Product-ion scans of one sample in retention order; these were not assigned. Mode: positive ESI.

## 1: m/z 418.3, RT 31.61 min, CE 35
#mz	Intensity
339.3	16
357.2	100
375.3	4

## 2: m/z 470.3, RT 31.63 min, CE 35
#mz	Intensity
201.1	7
205.0	13
231.1	28
248.2	8
249.0	39
303.1	23
303.9	55
309.3	11
327.1	43
345.1	100
362.2	7
362.8	84
379.0	7
397.0	7

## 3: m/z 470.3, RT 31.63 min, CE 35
#mz	Intensity
231.1	30
232.2	20
248.5	21
249.2	35
249.9	28
303.2	20
304.0	50
304.9	59
328.2	60
345.2	43
346.2	91
362.8	38
363.9	100
453.1	19

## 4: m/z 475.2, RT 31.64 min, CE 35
#mz	Intensity
213.1	7
214.2	11
287.1	100
343.2	27
373.3	9
387.2	13
417.3	56

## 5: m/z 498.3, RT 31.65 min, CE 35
#mz	Intensity
199.8	9
219.1	11
237.0	19
248.0	31
249.1	15
285.9	18
292.0	38
303.5	61
304.1	100
309.2	23
310.1	80
401.6	10
410.2	34
481.2	12

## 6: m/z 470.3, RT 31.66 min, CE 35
#mz	Intensity
205.1	8
231.1	29
248.2	10
249.1	42
283.3	6
303.3	34
304.0	51
309.2	10
320.9	6
327.0	48
345.0	100
362.2	20
362.9	89
397.0	9

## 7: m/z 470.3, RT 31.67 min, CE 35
#mz	Intensity
231.0	34
232.0	20
249.0	37
250.0	27
303.1	20
304.0	52
304.9	63
327.0	18
328.0	56
345.3	57
346.2	98
362.9	39
363.9	100
453.4	16

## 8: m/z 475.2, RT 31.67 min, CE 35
#mz	Intensity
213.1	7
214.1	11
287.1	100
343.2	26
373.3	10
387.3	13
417.3	59

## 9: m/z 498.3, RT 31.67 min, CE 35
#mz	Intensity
199.9	9
219.0	12
231.0	10
236.9	19
247.8	31
249.1	19
286.0	18
292.1	42
294.8	10
303.4	59
304.0	100
309.3	13
310.1	65
410.3	33

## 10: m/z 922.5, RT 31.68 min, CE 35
#mz	Intensity
415.1	28
419.5	27
433.4	100
434.6	38
539.2	47
542.0	32
678.4	28
760.5	51
766.5	39
777.4	31
779.6	31
893.1	62
903.6	83
904.5	46

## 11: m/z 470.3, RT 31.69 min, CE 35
#mz	Intensity
199.1	8
204.9	12
231.0	37
248.1	12
249.0	50
303.3	38
304.0	60
309.2	11
327.0	48
345.0	100
362.1	14
362.9	91
378.9	7
397.1	8

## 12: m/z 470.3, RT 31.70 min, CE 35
#mz	Intensity
231.0	28
232.0	22
249.0	45
250.0	35
304.1	51
305.1	53
310.3	24
327.2	18
328.2	47
345.1	43
346.2	100
363.1	39
363.9	77
453.4	14

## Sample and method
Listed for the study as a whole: Medicago truncatula, blank sample
Instrument: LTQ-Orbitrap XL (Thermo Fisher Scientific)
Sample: tissue: shoot; organism: Medicago truncatula; cultivar: Jemalong A17; treatment: Unlabeled
Dataset: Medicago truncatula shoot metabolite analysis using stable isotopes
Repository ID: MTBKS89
